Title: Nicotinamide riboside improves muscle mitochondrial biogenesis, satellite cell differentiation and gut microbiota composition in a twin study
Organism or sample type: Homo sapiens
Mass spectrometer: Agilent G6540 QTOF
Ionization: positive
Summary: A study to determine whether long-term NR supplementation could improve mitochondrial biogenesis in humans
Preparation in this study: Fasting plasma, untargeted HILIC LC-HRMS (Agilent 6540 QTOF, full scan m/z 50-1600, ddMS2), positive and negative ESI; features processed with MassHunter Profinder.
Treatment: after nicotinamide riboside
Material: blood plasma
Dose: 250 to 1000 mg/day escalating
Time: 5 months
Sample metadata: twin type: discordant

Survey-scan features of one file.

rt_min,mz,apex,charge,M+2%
9.92,179.127,4.3e2,-,-
9.93,556.440,6.7e2,-,-
9.93,166.122,4.6e2,-,-
9.93,111.055,4.5e2,-,-
9.93,309.226,4.5e2,-,-
9.94,369.383,4.8e2,-,-
9.94,176.081,4.5e2,-,-
9.94,372.349,3.9e2,-,-
9.95,218.983,6.3e2,-,-
9.95,284.294,4.0e2,-,-
9.96,124.039,5.3e2,-,-
9.96,346.011,3.9e2,-,-
9.97,251.185,7.9e2,-,-
9.97,84.959,4.0e2,-,-
9.98,295.210,6.7e2,-,-
9.99,350.325,5.8e2,-,-
9.99,316.321,4.5e2,-,-
10.00,203.063,4.8e2,-,-
10.01,340.351,4.4e2,-,-
10.01,114.091,4.1e2,-,-
10.02,132.102,9.7e2,-,-
10.02,385.352,3.9e2,-,-
10.03,422.325,4.5e2,-,-
10.03,181.130,3.9e2,-,-
10.03,151.036,3.9e2,-,-
10.04,279.158,5.0e2,-,-
10.04,556.436,4.0e2,-,-
10.06,237.170,1.2e3,-,-
10.06,165.112,8.2e2,-,-
10.06,309.230,6.1e2,-,-
10.07,295.210,1.1e3,-,-
10.07,123.055,4.2e2,-,-
10.07,496.422,4.1e2,-,-
10.07,413.264,4.1e2,-,-
10.08,235.000,6.7e2,-,-
10.08,364.339,4.1e2,-,-
10.09,208.135,5.3e2,-,-
10.09,512.414,4.6e2,-,-
10.10,182.137,5.6e2,-,-
10.10,322.284,5.1e2,-,-
10.10,924.016,4.1e2,-,-
10.11,109.076,1.3e3,-,-
10.11,309.226,6.4e2,-,-
10.12,114.092,5.0e2,-,-
10.13,281.195,6.6e2,-,-
10.13,239.082,5.0e2,-,-
10.14,212.148,8.9e2,-,-
10.14,177.957,3.9e2,-,-
10.15,237.233,6.7e2,-,-
10.15,358.363,4.6e2,-,-
10.16,182.985,1.8e3,-,-
10.16,336.326,7.6e2,-,-
10.16,178.107,5.6e2,-,-
10.16,325.201,5.0e2,-,-
10.16,675.678,4.0e2,-,-
10.17,124.039,5.9e2,-,-
10.17,145.985,5.0e2,-,-
10.17,193.930,4.4e2,-,-
10.18,103.050,5.9e2,-,-
10.18,199.144,4.4e2,-,-
10.19,256.175,7.0e2,-,-
10.20,394.165,1.0e3,-,-
10.20,166.122,5.8e2,-,-
10.20,182.137,4.1e2,-,-
10.21,199.131,7.3e2,-,-
10.21,84.959,4.1e2,-,-
10.22,143.118,5.2e2,-,-
10.22,111.091,4.3e2,-,-
10.22,439.382,4.0e2,-,-
10.23,316.321,3.9e2,-,-
10.24,150.112,7.1e2,-,-
10.25,227.172,5.2e2,-,-
10.28,229.199,6.0e2,-,-
10.29,227.176,4.0e2,-,-
10.30,435.321,1.2e3,-,-
10.30,123.084,4.7e2,-,-
10.30,223.117,4.6e2,-,-
10.30,422.327,4.1e2,-,-
10.31,195.185,6.2e2,-,-
10.32,152.118,1.2e3,-,-
10.32,208.135,8.0e2,-,-
10.33,64.015,9.0e2,-,-
10.33,394.354,6.7e2,-,-
10.33,111.055,5.6e2,-,-
10.33,395.169,3.8e2,-,-
10.34,212.147,6.8e2,-,-
10.34,123.087,5.6e2,-,-
10.34,137.071,4.8e2,-,-
10.34,227.171,4.7e2,-,-
10.35,312.362,8.1e2,-,-
10.35,424.363,6.0e2,-,-
10.35,197.127,5.7e2,-,-
10.36,309.227,1.2e3,-,-
10.36,103.050,4.9e2,-,-
10.36,512.415,4.6e2,-,-
10.37,225.130,6.1e2,-,-
10.37,139.050,5.6e2,-,-
10.38,209.137,7.0e2,-,-
10.38,179.127,6.4e2,-,-
10.38,114.092,4.1e2,-,-
10.39,149.023,1.0e3,-,-
10.39,136.112,8.9e2,-,-
10.39,185.126,5.0e2,-,-
10.39,298.223,4.9e2,-,-
10.40,556.442,5.1e2,-,-
10.40,408.367,4.7e2,-,-
10.40,528.246,4.0e2,-,-
10.42,210.139,4.8e2,-,-
10.42,203.065,4.3e2,-,-
10.42,780.634,4.0e2,-,-
10.43,310.230,4.1e2,-,-
10.44,226.179,6.8e2,-,-
10.45,123.055,4.8e2,-,-
10.47,226.161,5.6e2,-,-
10.47,143.117,5.1e2,-,-
10.48,171.147,4.0e2,-,-
10.50,145.076,6.1e2,-,-
10.50,271.918,4.1e2,-,-
10.50,211.089,3.8e2,-,-
10.51,162.125,4.5e2,-,-
10.51,240.178,3.8e2,-,-
10.52,225.132,5.6e2,-,-
10.52,310.308,4.8e2,-,-
10.53,193.143,1.3e3,-,-
10.53,372.345,4.2e2,-,-
10.53,243.287,3.9e2,-,-
10.54,134.115,4.2e2,-,-
10.55,150.112,9.6e2,-,-
10.55,210.163,5.2e2,-,-
10.55,369.383,4.3e2,-,-
10.56,239.149,1.1e3,-,-
10.57,139.049,5.4e2,-,-
10.57,183.113,4.9e2,-,-
10.57,133.085,4.9e2,-,-
10.57,284.208,4.2e2,-,-
10.57,428.337,4.2e2,-,-
10.57,924.013,3.9e2,-,-
10.58,276.196,9.2e2,-,-
10.59,212.148,1.1e3,-,-
10.59,226.179,4.7e2,-,-
10.59,364.339,4.0e2,-,-
10.60,336.325,7.7e2,-,-
10.60,322.285,5.1e2,-,-
10.61,383.399,2.2e3,-,-
10.61,223.154,1.4e3,-,-
10.61,111.055,6.6e2,-,-
10.62,196.153,7.1e2,-,-
10.62,256.177,6.7e2,-,-
10.62,227.171,5.7e2,-,-
10.62,214.251,4.1e2,-,-
10.63,251.185,1.2e3,-,-
10.63,165.111,1.1e3,-,-
10.63,281.196,9.7e2,-,-
10.63,208.133,7.7e2,-,-
10.63,279.160,6.1e2,-,-
10.63,142.098,4.8e2,-,-
10.63,267.176,4.3e2,-,-
10.64,168.123,1.7e3,-,-
10.64,384.401,7.5e2,-,-
10.65,89.060,4.9e2,-,-
10.65,152.099,4.7e2,-,-
10.65,240.179,4.5e2,-,-
10.65,298.221,4.2e2,-,-
10.66,295.212,1.6e3,-,-
10.66,394.350,1.0e3,-,-
10.66,112.039,6.7e2,-,-
10.66,169.095,5.4e2,-,-
10.66,325.202,4.7e2,-,-
10.66,129.101,4.7e2,-,-
10.67,182.138,5.1e2,-,-
10.67,123.085,4.9e2,-,-
10.67,266.225,4.6e2,-,-
10.69,237.170,2.0e3,-,-
10.69,780.636,1.2e3,1,-
10.69,707.492,7.5e2,-,-
10.70,708.510,2.2e3,1,-
10.70,694.493,4.0e2,-,-
10.71,768.636,6.2e2,1,-
10.71,123.055,5.7e2,-,-
10.71,326.252,4.5e2,-,-
10.71,377.327,4.2e2,-,-
10.71,714.592,4.0e2,-,-
10.72,565.567,2.3e3,1,-
10.72,754.619,8.5e2,1,-
10.72,522.597,7.5e2,1,-
10.72,197.129,4.9e2,-,-
10.72,684.578,4.1e2,-,-
10.74,794.652,7.1e2,1,-
10.74,742.617,4.9e2,-,-
10.75,698.592,4.6e2,-,-
10.75,770.648,4.2e2,-,-
10.76,282.277,6.4e2,-,-
10.77,124.039,5.2e2,-,-
10.79,325.202,6.1e2,-,-
10.79,784.665,4.9e2,-,-
10.79,812.700,4.9e2,-,-
10.79,422.347,4.0e2,-,-
10.80,308.296,9.3e2,-,-
10.80,740.677,4.1e2,-,-
10.82,644.496,5.1e2,-,-
10.82,174.954,4.8e2,-,-
10.82,354.338,4.4e2,-,-
10.82,125.070,3.8e2,-,-
10.83,683.600,6.6e2,-,-
10.83,256.261,4.1e2,-,-
10.84,782.720,4.5e2,-,-
10.84,131.929,4.0e2,-,-
10.85,863.690,5.6e2,1,-
10.85,385.354,4.5e2,-,-
10.86,378.322,5.9e2,-,-
10.86,684.601,5.9e2,-,-
10.86,794.720,5.8e2,1,-
10.86,808.734,4.8e2,1,-
10.87,700.627,6.0e2,1,-
10.87,768.705,4.4e2,-,-
10.88,212.146,9.9e2,-,-
10.88,874.782,5.9e2,1,-
10.88,834.748,5.3e2,-,-
10.88,796.732,5.2e2,-,-
10.88,89.060,4.6e2,-,-
10.89,848.770,8.7e2,1,44
10.89,820.739,7.6e2,1,-
10.89,822.752,4.7e2,1,-
10.89,620.381,4.6e2,-,-
10.89,898.776,4.1e2,-,-
10.90,513.416,4.2e2,-,-
10.91,199.129,4.6e2,-,-
10.91,876.797,4.1e2,-,-
10.91,183.101,4.0e2,-,-
10.92,902.815,5.9e2,1,-
10.92,211.089,5.9e2,-,-
10.92,824.767,5.0e2,-,-
10.92,810.753,4.1e2,-,-
10.94,228.231,5.5e2,-,-
10.95,440.376,4.7e2,-,-
10.95,385.352,4.5e2,-,-
10.96,230.176,5.8e2,-,-
10.96,256.177,5.3e2,-,-
10.96,165.111,4.5e2,-,-
10.97,484.409,5.5e2,-,-
10.97,256.265,4.8e2,-,-
10.98,326.341,8.9e2,-,-
10.98,298.310,4.0e2,-,-
10.99,243.208,5.4e2,-,-
11.00,214.180,6.5e2,-,-
11.00,211.170,4.3e2,-,-
11.01,218.077,7.1e2,-,-
11.01,659.511,6.0e2,-,-
11.01,440.357,5.0e2,-,-
11.01,419.314,4.3e2,-,-
11.01,412.253,4.3e2,-,-
11.02,466.375,3.8e2,-,-
11.03,333.301,7.3e2,-,-
11.03,208.170,5.7e2,-,-
11.03,243.205,5.3e2,-,-
11.03,279.162,4.9e2,-,-
11.03,372.347,4.6e2,-,-
11.03,742.614,4.1e2,-,-
11.04,386.252,5.9e2,-,-
11.04,182.986,5.3e2,-,-
11.04,149.023,4.9e2,-,-
11.04,382.330,4.3e2,-,-
11.05,319.284,8.0e2,-,-
11.05,213.147,4.7e2,-,-
11.05,135.056,4.5e2,-,-
11.05,645.494,4.2e2,-,-
11.06,377.327,1.1e3,-,-
11.06,337.325,6.5e2,-,-
11.06,294.207,5.1e2,-,-
11.06,349.296,4.1e2,-,-
11.06,336.273,3.9e2,-,-
11.07,234.222,6.8e2,-,-
11.07,212.164,6.1e2,-,-
11.07,498.401,5.6e2,-,-
11.07,352.317,5.6e2,-,-
11.07,237.169,4.7e2,-,-
11.08,262.253,6.1e2,-,-
11.09,606.390,1.6e3,-,-
11.09,72.044,8.3e2,-,-
11.09,297.243,6.2e2,-,-
11.09,528.426,4.7e2,-,-
11.09,408.331,4.3e2,-,-
11.09,354.334,4.1e2,-,-
11.09,230.173,4.0e2,-,-
11.10,620.377,8.0e2,-,-
11.10,223.989,6.2e2,-,-
11.10,223.215,4.0e2,-,-
11.11,300.290,4.6e2,-,-
11.12,255.206,4.5e2,-,-
11.12,288.253,4.2e2,-,-
11.13,124.039,6.0e2,-,-
11.13,196.126,5.3e2,-,-
11.13,111.055,4.8e2,-,-
11.13,131.081,4.7e2,-,-
11.13,466.373,4.6e2,-,-
11.13,456.355,4.0e2,-,-
11.13,211.088,4.0e2,-,-
11.14,137.071,9.3e2,-,-
11.14,230.177,4.2e2,-,-
11.14,668.622,3.9e2,-,-
11.15,123.096,1.0e3,-,-
11.15,378.325,9.2e2,-,-
11.15,125.071,5.8e2,-,-
11.15,462.320,5.8e2,-,-
11.15,224.130,5.3e2,-,-
11.15,211.169,4.9e2,-,-
11.16,262.250,6.4e2,-,-
11.16,245.194,6.3e2,-,-
11.16,92.933,5.6e2,-,-
11.16,347.315,5.4e2,-,-
11.16,152.100,5.1e2,-,-
11.16,208.169,4.8e2,-,-
11.16,175.148,4.3e2,-,-
11.16,313.327,4.3e2,-,-
11.17,334.310,7.4e2,-,-
11.17,251.187,7.2e2,-,-
11.17,234.220,6.1e2,-,-
11.17,388.251,6.1e2,-,-
11.17,476.303,5.8e2,-,-
11.17,137.113,4.9e2,-,-
11.17,620.372,4.7e2,-,-
11.17,178.122,4.4e2,-,-
11.17,133.076,4.4e2,-,-
11.18,277.198,9.4e2,-,-
11.18,200.166,6.5e2,-,-
11.18,237.171,4.5e2,-,-
11.18,289.293,4.2e2,-,-
11.19,227.171,1.5e3,-,-
11.19,256.174,9.3e2,-,-
11.19,356.314,6.1e2,-,-
11.19,760.583,4.9e2,-,-
11.19,484.397,4.4e2,-,-
11.19,138.103,4.0e2,-,-
11.20,152.117,9.2e2,-,-
11.20,385.350,7.9e2,-,-
11.20,498.421,4.5e2,-,-
11.20,520.336,4.4e2,-,-
11.20,110.060,3.9e2,-,-
11.21,430.391,5.2e2,-,-
11.21,283.173,4.5e2,-,-
11.21,318.024,4.5e2,-,-
11.22,176.143,6.8e2,-,-
11.22,311.186,4.6e2,-,-
11.22,668.616,4.5e2,-,-
11.22,711.213,4.0e2,-,-
11.23,237.233,8.0e2,-,-
11.23,272.258,7.0e2,-,-
11.23,607.390,6.6e2,-,-
11.23,251.156,5.7e2,-,-
11.23,585.471,5.0e2,-,-
11.24,364.308,7.8e2,-,-
11.24,172.133,4.8e2,-,-
11.24,716.545,4.4e2,-,-
11.24,270.314,4.3e2,-,-
11.24,256.228,4.1e2,-,-
11.24,89.060,3.8e2,-,-
11.25,432.283,6.4e2,-,-
11.25,306.279,5.9e2,-,-
11.25,759.568,4.3e2,-,-
11.25,429.344,4.2e2,-,-
11.25,116.069,4.2e2,-,-
11.25,732.549,3.8e2,-,-
11.26,262.253,8.6e2,-,-
11.26,333.299,8.4e2,-,-
11.26,585.477,6.8e2,-,-
11.26,352.322,5.8e2,-,-
11.26,365.342,5.8e2,-,-
11.27,319.286,6.2e2,-,-
11.27,138.101,4.5e2,-,-
11.27,176.080,4.0e2,-,-
11.28,256.263,8.1e2,-,-
11.28,290.285,5.8e2,-,-
11.28,223.217,5.5e2,-,-
11.28,572.461,4.3e2,-,-
11.28,406.204,4.3e2,-,-
11.28,149.072,4.1e2,-,-
11.29,218.078,1.1e3,-,-
11.29,300.204,1.0e3,-,-
11.29,123.055,6.8e2,-,-
11.29,209.164,6.1e2,-,-
11.29,372.346,5.9e2,-,-
11.29,227.211,5.7e2,-,-
11.29,327.202,4.6e2,-,-
11.29,498.408,4.1e2,-,-
11.29,383.398,4.0e2,-,-
11.29,452.353,4.0e2,-,-
11.30,224.127,6.2e2,-,-
11.30,388.256,5.9e2,-,-
11.30,124.039,5.7e2,-,-
11.30,226.123,5.2e2,-,-
11.30,608.383,4.4e2,-,-
11.31,199.130,1.1e3,-,-
11.31,239.082,1.0e3,-,-
11.31,193.143,8.7e2,-,-
11.32,107.070,5.2e2,-,-
11.32,758.570,4.9e2,-,-
11.32,240.152,4.3e2,-,-
11.32,255.158,4.2e2,-,-
11.33,344.229,8.5e2,-,-
11.33,313.331,4.5e2,-,-
